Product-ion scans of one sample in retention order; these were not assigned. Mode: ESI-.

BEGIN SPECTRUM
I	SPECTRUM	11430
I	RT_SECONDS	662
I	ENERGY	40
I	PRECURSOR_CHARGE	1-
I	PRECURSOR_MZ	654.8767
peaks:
(301.0045 | 100) (300.9624 | 29) (297.9109 | 19) (584.0772 | 15) (398.1496 | 15) (468.3546 | 15)
(243.9754 | 15)
END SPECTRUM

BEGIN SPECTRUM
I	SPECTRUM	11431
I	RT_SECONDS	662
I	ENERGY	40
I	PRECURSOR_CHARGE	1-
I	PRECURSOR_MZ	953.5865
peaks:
(300.9855 | 100) (713.5679 | 34) (421.7230 | 10) (158.9012 | 9) (257.7950 | 9) (312.1897 | 8)
(153.8043 | 8) (81.0345 | 8)
END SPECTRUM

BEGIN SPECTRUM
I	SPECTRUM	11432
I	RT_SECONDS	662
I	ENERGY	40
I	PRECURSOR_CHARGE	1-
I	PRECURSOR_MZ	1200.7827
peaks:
(300.9816 | 100) (301.0225 | 27) (711.1818 | 23) (711.3049 | 16) (428.4737 | 15) (261.2284 | 13)
END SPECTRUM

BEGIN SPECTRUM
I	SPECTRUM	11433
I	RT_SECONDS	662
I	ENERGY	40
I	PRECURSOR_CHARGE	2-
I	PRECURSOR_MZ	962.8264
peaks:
(300.9879 | 100) (279.2331 | 98) (255.2327 | 80) (280.2359 | 62) (256.2361 | 43) (397.1359 | 39)
(379.1238 | 37) (710.8312 | 24) (398.1381 | 21) (235.0806 | 21) (710.6992 | 21) (654.3760 | 19)
(916.6114 | 17) (636.3719 | 16) (197.2376 | 15) (158.3983 | 14) (1626.7671 | 14) (1427.3013 | 14)
(170.2520 | 12) (158.8741 | 11)
END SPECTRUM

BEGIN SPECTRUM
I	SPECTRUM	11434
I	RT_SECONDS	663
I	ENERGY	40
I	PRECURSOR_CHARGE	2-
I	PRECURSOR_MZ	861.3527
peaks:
(301.0102 | 100) (221.6565 | 80) (221.6353 | 62) (300.9565 | 56) (1289.4232 | 50) (366.1285 | 50)
(1309.7859 | 45) (722.8315 | 38) (642.8581 | 38) (129.2562 | 37) (157.0636 | 36) (183.3950 | 36)
(515.3896 | 35) (159.1467 | 35) (251.5198 | 34) (469.4766 | 34) (221.6782 | 34) (199.1181 | 33)
(212.2875 | 33)
END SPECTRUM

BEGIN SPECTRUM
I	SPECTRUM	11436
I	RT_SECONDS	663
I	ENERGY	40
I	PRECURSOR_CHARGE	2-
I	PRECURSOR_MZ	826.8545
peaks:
(279.2327 | 100) (301.0096 | 81) (766.5318 | 62) (300.9650 | 49) (710.8542 | 44) (281.2477 | 29)
(159.1136 | 17) (282.2510 | 15) (166.4624 | 15) (263.6393 | 14) (455.0057 | 13)
END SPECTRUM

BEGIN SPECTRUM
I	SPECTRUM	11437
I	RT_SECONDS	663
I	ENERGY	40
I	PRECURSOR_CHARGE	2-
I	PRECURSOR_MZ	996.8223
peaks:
(213.8581 | 100) (300.9735 | 16) (301.0141 | 10) (213.8375 | 9) (1183.5865 | 7) (843.7160 | 7)
(223.6449 | 6)
END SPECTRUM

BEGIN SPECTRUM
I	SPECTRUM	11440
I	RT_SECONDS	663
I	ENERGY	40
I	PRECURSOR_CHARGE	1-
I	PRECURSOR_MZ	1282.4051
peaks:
(214.4383 | 100) (301.0002 | 24) (250.3081 | 9) (171.5880 | 7)
END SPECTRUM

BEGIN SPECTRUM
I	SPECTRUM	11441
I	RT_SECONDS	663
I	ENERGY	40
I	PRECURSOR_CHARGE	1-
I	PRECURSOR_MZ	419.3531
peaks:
(300.9979 | 100) (136.0518 | 45) (123.0453 | 39) (284.9652 | 10) (94.9221 | 10)
END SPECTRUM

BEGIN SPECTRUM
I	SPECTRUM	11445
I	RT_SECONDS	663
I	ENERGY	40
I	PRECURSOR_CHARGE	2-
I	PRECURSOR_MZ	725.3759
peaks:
(112.9845 | 100) (316.9482 | 49) (248.9608 | 35) (384.9356 | 26) (300.9977 | 22) (452.9264 | 15)
(180.9717 | 14) (221.6531 | 12) (221.6319 | 10) (691.9905 | 7) (941.6977 | 7) (822.7189 | 7)
(1158.1449 | 7) (313.8405 | 6) (320.9405 | 6) (221.6748 | 6)
END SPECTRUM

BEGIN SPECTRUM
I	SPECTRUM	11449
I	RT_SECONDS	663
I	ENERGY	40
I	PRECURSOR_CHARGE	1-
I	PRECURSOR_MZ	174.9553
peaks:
(146.9603 | 100) (118.9652 | 29) (174.9555 | 18) (160.9761 | 6)
END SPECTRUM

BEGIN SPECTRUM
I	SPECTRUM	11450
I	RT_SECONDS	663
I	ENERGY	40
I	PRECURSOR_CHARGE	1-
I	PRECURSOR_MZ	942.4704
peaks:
(301.0092 | 100) (738.5180 | 75) (279.2371 | 74) (300.9677 | 50) (709.4474 | 33) (806.5092 | 30)
(613.8212 | 26) (152.9976 | 26) (241.9403 | 24) (186.9021 | 22) (96.9689 | 19) (112.9858 | 19)
END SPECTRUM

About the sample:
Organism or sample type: Triticum aestivum
MS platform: Thermo Q Exactive HF-X Orbitrap
Study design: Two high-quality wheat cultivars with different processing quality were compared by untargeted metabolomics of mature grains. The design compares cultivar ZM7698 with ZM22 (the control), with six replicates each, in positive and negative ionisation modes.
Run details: material: grain; strain: Zhengmai 7698; method: negative polarity, C18; extract: 80% methanol; chromatography: Reversed phase; Thermo Hypersil GOLD C18 (100 x 2.1mm, 1.9um)
Title: Comparative untargeted metabolomics analysis the wheat grains in cultivars zhengmai 7698 and zhoumai 22
